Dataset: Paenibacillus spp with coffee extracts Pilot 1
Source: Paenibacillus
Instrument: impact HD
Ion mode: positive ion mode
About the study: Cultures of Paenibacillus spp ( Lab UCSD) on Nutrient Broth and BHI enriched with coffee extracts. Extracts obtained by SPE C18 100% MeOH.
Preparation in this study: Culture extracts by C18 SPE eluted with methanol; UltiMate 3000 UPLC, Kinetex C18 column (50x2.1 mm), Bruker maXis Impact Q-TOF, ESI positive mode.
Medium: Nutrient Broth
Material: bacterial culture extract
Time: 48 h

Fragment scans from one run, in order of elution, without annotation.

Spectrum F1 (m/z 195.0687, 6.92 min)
  69.0106  2
  70.0305  2
  82.0218  1
  83.0287  7
  97.0101  2
  98.0303  2
  109.0116  6
  110.0435  28
  111.0268  2
  123.0163  20
  138.0416  100
  139.0444  5
  140.0474  1
  154.0524  2
  195.0684  29

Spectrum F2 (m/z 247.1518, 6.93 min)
  83.0280  5
  107.0329  13
  120.0542  3
  124.0610  100
  125.0650  7
  148.0636  16
  149.0644  7
  165.0916  7

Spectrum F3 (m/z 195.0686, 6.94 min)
  69.0106  2
  81.0124  2
  83.0281  6
  98.0297  2
  109.0134  5
  110.0437  28
  111.0276  2
  123.0165  20
  138.0417  100
  139.0444  7
  154.0489  3
  195.0684  29

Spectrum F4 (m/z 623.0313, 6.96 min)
  184.8686  6
  214.9495  5
  289.9299  9
  331.9443  14
  333.9333  5
  351.9509  12
  393.9638  22
  413.9680  11
  415.9641  13
  455.9831  21
  457.9796  5
  475.9882  16
  477.9824  33
  540.0031  100
  541.0029  8
  558.0120  30
  620.4160  6
  623.0317  70

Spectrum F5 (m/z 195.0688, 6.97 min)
  69.0091  1
  81.0125  2
  83.0288  8
  98.0308  1
  109.0115  4
  110.0440  24
  111.0268  2
  123.0164  17
  124.0191  2
  138.0417  100
  139.0435  3
  154.0513  2
  195.0685  23

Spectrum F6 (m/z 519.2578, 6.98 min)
  104.9626  5
  123.0912  8
  124.0955  2
  172.9619  3
  176.0455  2
  184.8693  6
  185.8685  2
  186.9774  3
  214.9498  3
  346.7757  2
  380.3476  2
  444.3777  7
  445.3774  2
  446.3938  10
  447.3977  3
  516.4438  3
  517.4668  3
  519.2584  100

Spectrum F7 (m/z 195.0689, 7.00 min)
  69.0116  3
  81.0143  2
  82.0229  2
  83.0284  3
  100.0485  1
  109.0109  5
  110.0432  27
  111.0275  1
  123.0164  21
  124.0203  1
  138.0419  100
  139.0459  5
  169.1116  2
  195.0684  20

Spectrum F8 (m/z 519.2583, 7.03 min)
  90.9458  3
  104.9641  4
  123.0920  12
  134.9768  2
  158.9408  2
  172.9588  3
  176.0461  3
  184.8694  11
  186.9796  2
  214.9491  2
  251.1318  2
  380.3478  4
  444.3776  7
  445.3903  2
  446.3885  6
  517.3652  3
  517.4730  3
  519.2587  100

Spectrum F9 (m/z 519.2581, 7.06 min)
  104.9666  4
  123.0915  6
  156.9677  2
  158.9428  2
  184.8697  12
  185.8702  2
  209.0591  2
  252.8575  2
  380.3412  2
  444.3802  9
  446.3939  9
  447.3965  3
  516.4453  3
  517.3766  4
  517.4703  4
  519.2576  100

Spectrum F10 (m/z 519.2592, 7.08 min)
  104.9636  2
  123.0901  6
  172.9594  3
  176.0457  3
  184.8693  11
  186.9762  3
  226.8618  2
  240.9558  2
  252.8595  4
  301.2010  2
  378.3282  4
  380.3422  3
  444.3810  6
  445.3766  3
  446.3916  9
  517.3596  5
  517.4617  6
  519.2579  100

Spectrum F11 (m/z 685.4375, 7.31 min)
  90.9459  1
  172.9576  1
  186.9774  1
  214.9535  1
  240.9545  1
  254.9682  1
  519.2570  1
  520.2606  1
  685.4373  100

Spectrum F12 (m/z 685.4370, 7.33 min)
  104.9646  1
  176.0463  1
  186.9766  1
  214.9503  1
  228.9687  1
  254.9669  1
  519.2589  2
  685.4374  100

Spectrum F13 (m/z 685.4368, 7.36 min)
  104.9632  1
  172.9579  1
  176.0432  1
  184.8696  1
  186.9721  1
  214.9539  1
  254.9646  1
  519.2566  1
  685.4363  100

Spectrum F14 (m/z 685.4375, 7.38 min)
  104.9632  1
  176.0458  1
  184.8684  1
  186.9728  1
  214.9504  2
  228.9665  1
  240.9533  1
  519.2547  2
  520.2639  1
  685.4362  100

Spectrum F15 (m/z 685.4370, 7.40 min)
  104.9646  1
  172.9576  1
  184.8698  1
  186.9748  1
  240.9507  1
  519.2585  1
  520.2645  1
  683.4348  1
  685.4365  100

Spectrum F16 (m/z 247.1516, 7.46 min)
  83.0307  5
  107.0308  11
  124.0614  100
  125.0640  8
  148.0626  31
  165.0930  9
  189.0970  3

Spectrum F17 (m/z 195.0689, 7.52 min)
  83.0291  7
  109.0124  5
  110.0442  25
  123.0200  13
  138.0423  100
  139.0451  4
  195.0685  23

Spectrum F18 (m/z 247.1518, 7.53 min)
  107.0329  7
  108.0372  3
  120.0572  3
  124.0609  100
  125.0631  6
  148.0646  32
  165.0920  15

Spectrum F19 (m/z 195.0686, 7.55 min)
  98.0303  4
  109.0125  5
  110.0429  36
  123.0157  11
  138.0412  100
  139.0470  6
  195.0692  30

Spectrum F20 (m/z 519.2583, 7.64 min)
  81.0374  4
  90.9470  2
  104.9635  7
  123.0902  8
  172.9587  6
  176.0461  5
  184.8700  8
  186.9772  8
  251.1165  2
  307.1521  2
  335.1822  3
  444.3739  8
  446.3947  12
  447.3891  3
  517.3676  4
  517.4636  5
  519.2578  100

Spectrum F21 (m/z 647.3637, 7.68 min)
  90.9450  2
  104.9636  3
  158.9421  2
  172.9578  4
  176.0425  3
  176.9918  3
  184.8709  3
  186.9759  5
  200.9356  2
  214.9504  3
  228.9664  3
  240.9541  3
  266.8802  2
  268.9844  2
  644.5299  2
  645.4709  2
  645.5559  2
  647.3622  100

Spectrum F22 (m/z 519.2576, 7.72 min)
  90.9464  6
  104.9635  13
  123.0904  13
  132.9617  2
  172.9604  3
  176.0446  3
  176.9946  4
  184.8695  4
  186.9743  4
  251.1242  3
  351.1707  2
  444.3792  5
  445.3907  3
  446.4001  7
  447.3971  2
  517.3721  6
  517.4640  2
  519.2579  100

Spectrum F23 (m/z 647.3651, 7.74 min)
  64.9443  1
  90.9456  1
  104.9633  1
  158.9410  1
  166.9861  1
  172.9614  2
  176.9925  1
  184.8693  1
  186.9761  2
  200.9313  2
  214.9492  3
  240.9509  1
  254.9667  1
  608.4191  2
  609.4272  1
  645.3461  1
  645.5587  1
  647.3649  100

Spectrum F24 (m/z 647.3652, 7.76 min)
  90.9468  2
  104.9630  3
  166.9879  1
  172.9562  2
  176.0454  1
  184.8654  1
  186.9792  2
  200.9353  1
  214.9483  2
  240.9503  1
  608.4169  3
  609.4257  2
  645.3271  1
  645.4917  1
  647.3648  100

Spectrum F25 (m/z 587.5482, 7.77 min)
  90.9451  2
  104.9637  5
  134.9772  1
  158.9418  2
  172.9590  2
  176.0447  2
  176.9877  1
  184.8706  1
  186.9744  2
  191.0088  1
  240.9486  2
  286.9778  2
  323.1474  2
  519.2596  27
  520.2612  11
  585.4466  2
  585.5307  2
  587.5469  100

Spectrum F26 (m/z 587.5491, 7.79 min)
  80.9162  1
  90.9473  1
  104.9635  6
  158.9404  2
  172.9581  4
  175.0101  2
  186.9751  5
  228.9650  2
  240.9516  2
  254.9695  1
  268.9807  1
  497.2759  1
  519.2594  36
  520.2603  11
  521.2671  2
  585.4669  1
  585.5325  2
  587.5476  100

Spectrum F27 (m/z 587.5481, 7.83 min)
  64.9445  1
  90.9501  1
  104.9656  4
  158.9422  2
  172.9588  5
  176.9940  3
  184.8706  2
  186.9740  3
  228.9652  2
  240.9541  2
  286.9757  1
  519.2584  27
  520.2604  12
  521.2627  2
  585.4542  2
  585.4885  1
  585.5279  2
  587.5480  100

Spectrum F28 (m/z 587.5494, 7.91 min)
  64.9429  1
  90.9450  3
  104.9641  6
  160.9967  2
  172.9591  3
  175.0139  2
  176.0454  3
  184.8691  3
  186.9759  4
  228.9669  2
  474.3144  2
  514.4590  1
  519.2579  37
  520.2635  11
  521.2658  2
  585.4449  7
  585.5378  1
  587.5479  100

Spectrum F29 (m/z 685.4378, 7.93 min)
  240.9508  1
  519.2556  1
  685.4372  100

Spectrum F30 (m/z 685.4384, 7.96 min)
  176.0451  1
  214.9493  1
  240.9517  1
  254.9687  1
  519.2584  1
  685.4376  100
